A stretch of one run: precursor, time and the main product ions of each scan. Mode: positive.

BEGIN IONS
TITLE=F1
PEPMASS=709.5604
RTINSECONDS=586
184.074 5
277.218 3
323.262 2
349.273 9
350.282 5
353.268 76
354.273 18
355.272 3
363.269 3
379.284 100
380.288 20
381.292 4
541.416 2
706.439 3
706.493 3
706.535 5
707.458 6
707.550 3
END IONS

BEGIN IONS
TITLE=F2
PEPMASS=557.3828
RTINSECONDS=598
135.119 2
207.138 2
223.052 2
244.155 6
277.216 2
279.230 2
339.224 12
339.292 2
357.232 4
376.276 48
376.776 21
377.281 5
539.377 2
554.424 7
554.925 5
555.368 12
555.424 8
557.383 100
END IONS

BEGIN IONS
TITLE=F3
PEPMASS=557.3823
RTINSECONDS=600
208.144 2
244.151 2
277.219 2
321.212 2
339.223 5
357.233 2
376.276 24
376.778 14
377.278 3
519.401 3
537.399 2
539.379 2
541.393 2
554.422 7
554.923 5
555.369 17
555.431 5
557.383 100
END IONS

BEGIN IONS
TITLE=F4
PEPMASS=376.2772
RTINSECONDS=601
83.084 6
95.088 12
112.027 9
131.004 10
167.028 11
207.140 12
223.048 6
244.154 6
247.243 15
265.255 38
321.212 8
322.221 8
339.222 43
339.293 22
340.304 9
357.237 18
357.299 16
376.276 100
END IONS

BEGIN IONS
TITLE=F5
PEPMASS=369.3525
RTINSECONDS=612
86.095 14
107.087 13
123.117 19
149.134 21
159.118 12
161.134 15
163.150 16
177.164 13
203.180 24
205.194 22
207.209 14
229.203 14
243.212 25
257.229 15
287.274 12
313.287 12
367.276 12
369.356 100
END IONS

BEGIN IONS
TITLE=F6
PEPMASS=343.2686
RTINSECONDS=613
83.084 8
99.080 7
107.085 5
109.101 9
131.088 5
147.119 9
163.146 6
165.124 6
173.119 6
205.202 5
263.242 11
279.232 41
280.233 6
281.240 5
297.227 53
298.236 13
325.275 100
326.279 9
END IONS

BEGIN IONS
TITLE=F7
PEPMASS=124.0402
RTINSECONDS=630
80.046 2
124.040 100
END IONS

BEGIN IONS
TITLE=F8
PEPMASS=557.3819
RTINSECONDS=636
109.100 1
148.127 1
223.064 1
247.131 2
261.149 1
319.227 1
403.366 1
441.335 1
519.407 1
537.399 1
538.419 1
539.378 2
541.373 1
543.415 1
554.386 1
555.381 7
555.438 4
557.382 100
END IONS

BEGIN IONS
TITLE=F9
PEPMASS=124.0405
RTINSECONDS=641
84.044 2
124.041 100
END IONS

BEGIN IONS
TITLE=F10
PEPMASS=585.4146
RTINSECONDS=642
95.085 1
113.099 1
121.103 1
132.102 1
201.171 1
235.132 1
279.231 1
305.250 1
405.297 1
547.446 2
548.438 1
567.408 1
569.414 1
570.438 1
582.428 1
583.400 15
583.474 2
585.414 100
END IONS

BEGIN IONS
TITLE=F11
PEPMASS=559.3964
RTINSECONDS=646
95.086 2
109.102 3
121.103 2
175.114 2
223.170 3
279.237 2
441.343 2
545.430 3
556.371 4
556.411 5
557.382 100
557.460 13
559.398 61
END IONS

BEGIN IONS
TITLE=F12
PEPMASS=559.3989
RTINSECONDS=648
95.086 3
109.101 2
133.104 2
139.040 2
193.126 3
247.128 2
291.194 3
429.326 2
556.374 4
556.449 2
557.316 6
557.383 100
557.460 22
559.397 78
END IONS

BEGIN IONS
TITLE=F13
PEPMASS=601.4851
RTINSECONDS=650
123.083 8
125.098 9
305.245 8
417.370 10
487.377 9
489.404 11
581.453 9
583.460 12
584.495 8
585.472 9
586.479 8
587.516 8
598.413 14
598.481 10
598.552 8
599.408 30
599.465 51
601.482 100
END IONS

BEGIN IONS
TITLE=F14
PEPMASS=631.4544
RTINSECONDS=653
81.066 4
133.105 3
191.147 4
199.149 3
235.132 3
277.219 3
279.235 4
305.251 3
307.269 3
319.259 3
599.474 3
613.448 3
615.462 7
628.457 7
628.497 7
629.438 50
629.513 7
631.455 100
END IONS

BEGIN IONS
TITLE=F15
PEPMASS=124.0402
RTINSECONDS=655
80.044 2
124.040 100
END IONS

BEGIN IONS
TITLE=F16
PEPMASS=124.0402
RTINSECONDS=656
80.050 3
124.041 100
END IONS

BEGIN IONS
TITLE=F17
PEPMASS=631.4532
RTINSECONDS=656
95.089 4
121.101 7
147.120 4
175.155 3
217.157 3
265.185 3
279.238 3
448.377 3
459.345 3
461.367 3
541.407 3
615.455 5
617.475 5
628.468 4
628.504 7
629.444 25
629.529 6
631.455 100
END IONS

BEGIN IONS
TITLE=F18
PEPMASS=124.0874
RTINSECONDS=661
123.059 2
123.960 2
124.040 100
124.087 73
END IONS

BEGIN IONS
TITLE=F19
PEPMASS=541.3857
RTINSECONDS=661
107.084 3
125.095 2
133.104 2
135.118 2
191.107 6
205.122 2
219.137 2
262.158 4
290.187 2
307.262 3
415.360 2
503.425 2
504.411 2
521.418 3
522.424 3
539.369 20
539.432 3
541.386 100
END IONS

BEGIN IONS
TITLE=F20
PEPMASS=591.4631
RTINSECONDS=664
99.079 7
101.073 8
121.099 7
125.097 7
131.088 8
277.218 21
279.231 9
295.233 7
300.150 10
445.332 8
459.340 6
571.440 9
573.445 8
574.437 7
575.466 9
588.425 68
589.447 100
591.461 28
END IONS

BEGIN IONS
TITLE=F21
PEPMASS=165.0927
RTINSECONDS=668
109.100 3
111.056 4
120.080 6
122.076 7
124.085 5
125.096 5
137.098 12
150.057 3
165.093 100
END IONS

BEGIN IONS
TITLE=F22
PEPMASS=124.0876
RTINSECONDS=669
116.971 2
124.088 100
END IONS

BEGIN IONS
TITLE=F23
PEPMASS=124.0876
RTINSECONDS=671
96.043 6
124.089 100
END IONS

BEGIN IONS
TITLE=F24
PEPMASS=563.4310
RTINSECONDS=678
118.086 7
135.120 10
252.274 7
264.271 44
282.282 9
305.257 7
499.382 8
528.417 9
529.416 10
545.417 24
547.434 20
548.535 17
549.542 8
560.400 71
560.471 21
561.409 100
561.498 13
563.423 31
END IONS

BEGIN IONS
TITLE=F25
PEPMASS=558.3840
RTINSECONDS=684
95.086 3
121.110 3
147.117 3
191.107 3
219.102 7
221.154 3
233.195 3
307.189 4
308.198 3
457.295 4
539.435 3
541.461 4
555.363 3
555.404 4
556.405 5
556.439 4
556.478 3
558.385 100
END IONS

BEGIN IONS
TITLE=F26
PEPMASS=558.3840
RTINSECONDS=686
131.086 5
149.098 3
167.108 7
175.109 4
181.130 4
191.103 4
193.122 3
219.099 5
290.191 5
293.243 3
307.191 8
405.261 3
539.439 3
555.361 5
555.397 8
555.445 10
556.448 3
558.385 100
END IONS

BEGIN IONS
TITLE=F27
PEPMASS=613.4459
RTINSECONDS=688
99.080 3
135.083 4
175.153 4
223.065 4
235.135 3
266.998 3
277.220 4
355.073 8
371.100 7
372.099 4
373.081 4
499.380 4
599.471 3
610.418 4
610.485 4
611.427 20
611.498 5
613.444 100
END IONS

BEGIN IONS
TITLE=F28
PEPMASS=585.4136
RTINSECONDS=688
106.065 3
135.117 2
163.111 2
175.150 2
189.167 4
199.117 2
205.162 2
219.100 2
221.158 2
301.155 4
311.248 2
326.214 2
567.478 4
582.397 4
582.447 2
583.387 11
583.477 7
585.413 100
END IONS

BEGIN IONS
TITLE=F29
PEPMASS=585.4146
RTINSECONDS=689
81.069 3
95.086 2
126.028 3
131.086 4
133.100 3
138.146 3
157.105 2
201.162 2
205.156 3
205.199 3
211.147 3
239.167 3
318.220 3
370.317 2
568.497 2
582.576 3
583.397 14
585.411 100
END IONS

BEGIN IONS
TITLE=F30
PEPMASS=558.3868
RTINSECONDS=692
119.084 5
149.097 4
167.112 4
175.111 8
180.078 4
187.153 4
219.103 7
286.180 4
291.190 4
307.194 4
374.322 5
415.362 4
521.426 4
529.352 4
555.405 11
556.407 4
556.442 4
558.384 100
END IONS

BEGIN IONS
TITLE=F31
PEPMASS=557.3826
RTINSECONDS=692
83.084 2
93.069 1
105.073 1
119.087 2
121.101 2
131.087 1
133.105 2
149.097 3
169.102 2
219.098 2
280.237 2
307.197 1
341.263 1
412.944 2
539.488 2
543.394 1
555.374 4
557.381 100
END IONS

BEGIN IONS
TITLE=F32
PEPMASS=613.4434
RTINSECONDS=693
143.088 3
184.075 3
263.128 4
263.237 2
273.229 3
279.233 3
305.241 3
317.222 3
327.237 3
441.339 3
557.442 3
574.448 3
592.460 3
593.422 2
610.410 4
610.454 3
611.433 11
613.443 100
END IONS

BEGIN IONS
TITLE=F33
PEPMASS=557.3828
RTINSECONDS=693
95.086 2
105.073 2
121.102 4
133.101 2
161.135 4
175.110 2
175.151 3
193.126 2
277.220 2
290.195 2
305.250 2
315.268 2
519.406 2
539.435 2
541.463 2
555.365 2
555.429 4
557.383 100
END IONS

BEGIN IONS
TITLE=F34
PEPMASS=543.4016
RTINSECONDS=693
147.118 2
205.086 3
223.171 2
262.152 2
305.257 3
329.300 3
349.296 2
353.232 3
369.284 2
511.415 2
527.420 3
529.419 2
540.390 4
541.295 2
541.387 87
541.464 2
543.402 100
END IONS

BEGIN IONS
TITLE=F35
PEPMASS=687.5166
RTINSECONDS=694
118.091 7
177.167 4
221.153 4
237.184 4
263.171 5
279.223 3
299.262 4
364.260 3
545.457 4
561.491 4
606.430 4
668.497 5
669.931 4
684.484 15
684.525 10
685.441 23
685.503 53
687.518 100
END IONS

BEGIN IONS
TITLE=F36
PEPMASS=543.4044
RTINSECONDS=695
118.085 2
189.120 2
197.082 5
227.182 2
234.122 3
235.096 3
281.252 2
288.165 2
352.317 2
387.287 2
498.441 2
525.390 3
527.406 3
529.426 2
540.370 3
541.388 61
541.463 5
543.404 100
END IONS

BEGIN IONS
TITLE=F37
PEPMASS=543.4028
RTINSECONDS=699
119.084 4
133.104 4
149.094 3
163.147 5
166.099 5
177.171 5
205.127 3
225.143 4
234.084 3
244.154 3
264.267 3
307.275 4
529.429 6
540.375 6
540.459 3
541.391 68
541.464 5
543.403 100
END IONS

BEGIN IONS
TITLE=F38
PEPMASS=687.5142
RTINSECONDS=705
85.106 3
184.074 8
189.174 2
263.164 3
289.180 3
305.255 3
323.265 5
335.222 3
339.232 2
360.217 3
373.273 4
413.264 3
552.547 6
684.485 11
685.368 4
685.443 20
685.501 43
687.521 100
END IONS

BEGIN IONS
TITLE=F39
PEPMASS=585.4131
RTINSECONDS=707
109.100 1
125.095 2
147.119 2
149.097 1
219.101 3
247.133 4
321.273 1
447.348 1
565.444 1
565.488 2
566.456 2
567.473 2
569.490 1
582.471 1
583.356 2
583.402 5
583.472 7
585.413 100
END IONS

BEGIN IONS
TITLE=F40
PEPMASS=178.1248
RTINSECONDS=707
91.056 12
119.049 13
119.086 9
135.093 10
137.097 10
178.127 100
END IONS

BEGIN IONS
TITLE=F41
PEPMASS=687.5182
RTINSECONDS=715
123.081 3
184.074 19
203.112 2
296.233 2
307.259 3
327.155 3
345.240 3
347.255 2
552.534 3
657.476 3
667.497 3
668.498 2
669.536 3
683.528 2
684.491 14
685.504 40
685.670 3
687.519 100
END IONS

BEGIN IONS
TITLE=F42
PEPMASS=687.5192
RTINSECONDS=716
124.038 2
132.106 3
135.120 3
151.075 3
165.133 2
184.076 8
247.173 2
263.167 4
289.182 3
319.234 2
345.244 2
552.531 4
667.588 2
669.522 2
683.486 3
684.487 15
685.503 35
687.521 100
END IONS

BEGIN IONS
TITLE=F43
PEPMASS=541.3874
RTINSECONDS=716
99.082 3
133.099 2
178.095 2
191.107 5
219.099 4
277.216 3
282.304 2
290.188 10
309.274 2
317.213 2
341.297 2
369.294 2
407.317 2
521.424 3
528.823 2
538.618 2
539.380 7
541.388 100
END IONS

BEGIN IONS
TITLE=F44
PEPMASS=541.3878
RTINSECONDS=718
95.082 3
177.091 2
189.127 4
191.105 9
219.104 5
220.108 4
221.152 3
259.170 3
266.252 3
290.186 11
291.192 3
503.415 4
505.428 3
521.437 4
539.373 8
539.411 4
539.466 2
541.388 100
END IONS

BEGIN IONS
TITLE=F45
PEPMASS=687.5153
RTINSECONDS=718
121.106 3
137.105 2
147.114 2
173.136 2
175.153 3
184.076 6
195.120 2
246.206 2
331.268 2
345.242 2
477.382 2
669.515 3
683.492 2
684.499 13
685.222 2
685.447 12
685.504 58
687.518 100
END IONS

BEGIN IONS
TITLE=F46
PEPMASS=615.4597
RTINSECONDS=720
95.087 4
115.086 7
125.098 3
207.138 3
220.148 2
263.164 2
277.216 2
279.236 3
317.245 2
347.254 3
429.378 3
515.389 2
612.426 5
612.485 4
612.534 11
613.444 100
613.536 5
615.458 60
END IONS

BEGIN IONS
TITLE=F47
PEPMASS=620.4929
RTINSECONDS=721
95.086 11
101.073 15
121.101 16
133.101 11
264.272 39
265.270 12
307.270 15
519.409 11
601.483 33
602.489 11
603.482 14
604.605 22
605.610 14
617.478 100
617.547 17
618.481 46
618.545 12
620.500 28
END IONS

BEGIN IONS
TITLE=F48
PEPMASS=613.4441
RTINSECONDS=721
95.086 4
115.087 17
205.120 3
233.162 4
290.183 4
346.237 4
351.302 16
352.304 6
364.257 4
369.317 8
370.311 6
387.315 5
593.526 4
595.556 3
610.491 4
611.422 23
611.535 76
613.441 100
END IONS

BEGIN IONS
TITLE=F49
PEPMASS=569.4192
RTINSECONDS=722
125.096 3
205.122 3
209.134 3
231.171 3
262.162 6
264.270 23
265.278 3
282.287 3
290.184 4
300.282 4
304.249 3
548.541 5
549.446 3
549.543 7
551.422 3
567.401 33
567.500 3
569.416 100
END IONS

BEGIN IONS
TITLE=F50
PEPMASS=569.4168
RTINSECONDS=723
161.134 4
189.130 5
191.107 3
245.152 4
262.155 3
264.269 20
265.273 5
282.286 6
318.222 7
323.271 3
442.358 3
527.405 3
533.446 3
548.544 11
549.540 5
551.426 3
567.401 46
569.418 100
END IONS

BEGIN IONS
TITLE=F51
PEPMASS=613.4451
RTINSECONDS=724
81.069 4
97.100 4
101.070 3
115.088 13
133.099 6
235.133 3
351.307 12
352.293 3
353.294 3
369.315 20
370.320 4
387.321 5
591.202 3
597.448 3
610.489 7
611.426 14
611.537 71
613.446 100
END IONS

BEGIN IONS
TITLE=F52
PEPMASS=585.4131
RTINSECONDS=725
95.085 7
110.106 3
133.106 4
149.096 3
189.128 3
231.211 3
241.196 3
265.272 3
279.234 6
307.257 3
391.363 3
477.398 3
491.409 6
567.468 6
582.537 3
583.405 9
583.469 19
585.412 100
END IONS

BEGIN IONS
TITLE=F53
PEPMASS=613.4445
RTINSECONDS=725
115.088 19
131.089 4
167.078 3
217.194 3
237.225 3
333.290 3
351.299 12
352.290 9
357.315 3
369.316 9
387.330 4
521.429 3
571.512 3
610.440 5
610.484 3
611.435 15
611.536 74
613.444 100
END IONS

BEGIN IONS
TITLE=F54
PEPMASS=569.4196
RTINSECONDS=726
189.124 2
191.105 3
262.152 4
264.272 14
265.274 3
282.278 2
316.206 3
531.454 4
533.453 2
548.461 3
548.541 15
549.456 5
549.550 8
555.448 3
566.362 3
566.453 4
567.403 42
569.418 100
END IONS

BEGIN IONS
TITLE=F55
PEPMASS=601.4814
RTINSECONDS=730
81.068 10
97.100 8
161.134 7
175.152 7
277.216 10
279.231 8
307.267 8
308.267 7
325.271 8
389.345 8
417.372 10
489.389 7
585.482 18
586.494 8
587.494 12
598.450 14
599.461 45
601.480 100
END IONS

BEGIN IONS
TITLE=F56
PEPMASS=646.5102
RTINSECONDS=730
119.089 8
121.099 13
252.269 11
259.206 8
264.271 84
265.273 18
282.279 16
306.251 7
611.510 7
612.607 11
629.506 12
630.623 50
631.621 24
642.508 8
643.407 10
643.488 98
644.493 42
646.512 100
END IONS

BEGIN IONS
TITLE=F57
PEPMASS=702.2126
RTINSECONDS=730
184.078 24
223.063 31
225.043 21
281.054 17
285.007 22
297.082 36
299.068 33
300.067 20
355.070 100
356.072 22
359.028 24
360.032 21
371.100 60
429.096 23
445.122 31
575.509 24
699.511 45
700.490 29
END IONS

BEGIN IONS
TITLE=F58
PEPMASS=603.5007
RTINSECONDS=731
95.085 8
133.101 6
135.120 7
279.231 17
305.252 7
307.267 9
419.386 9
491.406 7
492.409 7
583.478 8
585.490 39
586.493 15
587.502 16
588.506 6
600.431 6
600.475 14
601.483 100
603.495 61
END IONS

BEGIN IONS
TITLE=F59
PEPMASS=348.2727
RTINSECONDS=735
77.039 5
93.068 6
106.031 5
106.065 100
107.067 21
153.000 5
166.117 5
167.080 6
172.095 5
190.164 5
200.088 5
267.218 5
287.166 5
308.160 7
326.203 6
331.314 16
332.309 5
338.218 7
END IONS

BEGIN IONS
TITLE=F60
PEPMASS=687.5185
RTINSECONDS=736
184.076 3
221.082 3
252.272 3
253.195 3
279.225 2
299.255 2
307.255 3
319.269 2
323.264 2
345.239 3
429.096 2
506.476 2
666.632 2
668.547 2
684.494 13
685.455 23
685.501 53
687.519 100
END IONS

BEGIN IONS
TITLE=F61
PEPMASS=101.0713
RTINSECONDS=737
100.075 37
101.071 100
END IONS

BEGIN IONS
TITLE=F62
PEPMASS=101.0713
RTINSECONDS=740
88.496 6
101.071 100
END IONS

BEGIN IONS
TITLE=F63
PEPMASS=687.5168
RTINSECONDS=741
101.071 2
118.092 1
122.104 2
184.077 7
272.196 1
287.246 2
329.218 1
355.263 2
633.481 2
651.500 2
669.489 2
670.454 2
670.504 2
683.886 2
684.486 8
685.442 11
685.505 32
687.518 100
END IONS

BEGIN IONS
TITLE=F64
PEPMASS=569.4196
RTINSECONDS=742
121.101 3
138.066 3
191.102 7
219.136 5
234.165 3
252.275 4
262.158 6
264.268 21
265.276 5
283.283 3
290.187 5
300.299 3
548.545 11
549.549 6
550.549 3
567.402 17
567.461 3
569.418 100
END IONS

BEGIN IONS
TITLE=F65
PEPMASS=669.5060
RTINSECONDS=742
106.067 3
163.069 2
231.183 2
247.161 3
259.195 3
302.248 2
307.265 3
346.253 4
428.367 2
587.518 3
631.541 3
648.629 2
649.662 3
665.976 4
666.545 4
667.493 31
667.555 3
669.506 100
END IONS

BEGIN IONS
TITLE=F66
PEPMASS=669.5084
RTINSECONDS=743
131.085 3
135.119 3
149.095 4
162.089 2
181.866 2
250.159 2
263.166 2
277.217 3
289.182 3
307.260 2
346.241 2
347.261 2
649.633 3
666.577 4
666.660 5
667.492 21
667.670 2
669.507 100
END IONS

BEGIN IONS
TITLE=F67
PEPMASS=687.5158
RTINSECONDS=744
135.080 3
163.149 3
195.139 6
223.064 3
275.200 3
279.245 3
313.276 3
343.268 3
391.287 3
667.484 6
671.523 3
672.554 3
683.480 3
684.478 8
684.523 16
685.440 23
685.505 72
687.523 100
END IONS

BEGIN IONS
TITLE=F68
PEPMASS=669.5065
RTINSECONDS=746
101.073 2
125.099 3
167.107 2
203.143 2
263.163 3
275.195 2
353.254 3
363.251 3
373.254 2
613.509 3
630.547 3
650.497 3
652.500 3
666.527 2
667.396 3
667.497 15
667.644 3
669.507 100
END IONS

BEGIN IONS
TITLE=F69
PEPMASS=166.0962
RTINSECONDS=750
120.082 100
124.087 91
125.085 26
135.090 30
137.071 34
148.087 51
149.062 36
150.065 47
END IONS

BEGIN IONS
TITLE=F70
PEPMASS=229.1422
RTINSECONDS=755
124.089 10
141.081 9
167.147 12
189.113 7
229.143 100
END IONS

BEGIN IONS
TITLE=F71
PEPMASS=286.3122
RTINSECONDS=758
85.101 6
166.102 9
176.081 14
210.020 9
256.145 8
263.892 13
281.904 9
284.325 11
286.312 100
END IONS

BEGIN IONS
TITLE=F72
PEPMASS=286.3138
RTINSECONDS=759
116.975 6
124.087 10
136.086 8
189.105 7
238.884 6
243.100 6
247.921 10
279.926 9
286.312 100
END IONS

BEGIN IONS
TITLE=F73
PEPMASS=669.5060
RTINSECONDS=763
119.087 3
132.100 3
135.115 2
201.155 3
220.149 2
223.133 2
291.156 2
307.264 5
345.243 3
347.260 6
348.261 4
364.257 2
604.597 2
613.539 2
666.485 4
666.530 3
667.491 25
669.507 100
END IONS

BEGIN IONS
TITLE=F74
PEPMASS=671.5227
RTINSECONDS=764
194.130 2
207.137 3
263.162 4
277.213 2
346.251 2
347.257 7
355.260 2
364.257 6
667.506 2
668.494 5
669.408 3
669.508 81
671.523 100
END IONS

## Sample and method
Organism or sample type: Mus musculus
MS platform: maXis
This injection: health: obese, CD8KO; genotype: Cd8a knockout; time: 6 months; method: reverse phase C18, ESI positive, maXis Impact HD; treatment: high-fat diet; antibiotics: none; extract: ethanol-water (9:1); material: feces; strain: C57Bl/6
Study: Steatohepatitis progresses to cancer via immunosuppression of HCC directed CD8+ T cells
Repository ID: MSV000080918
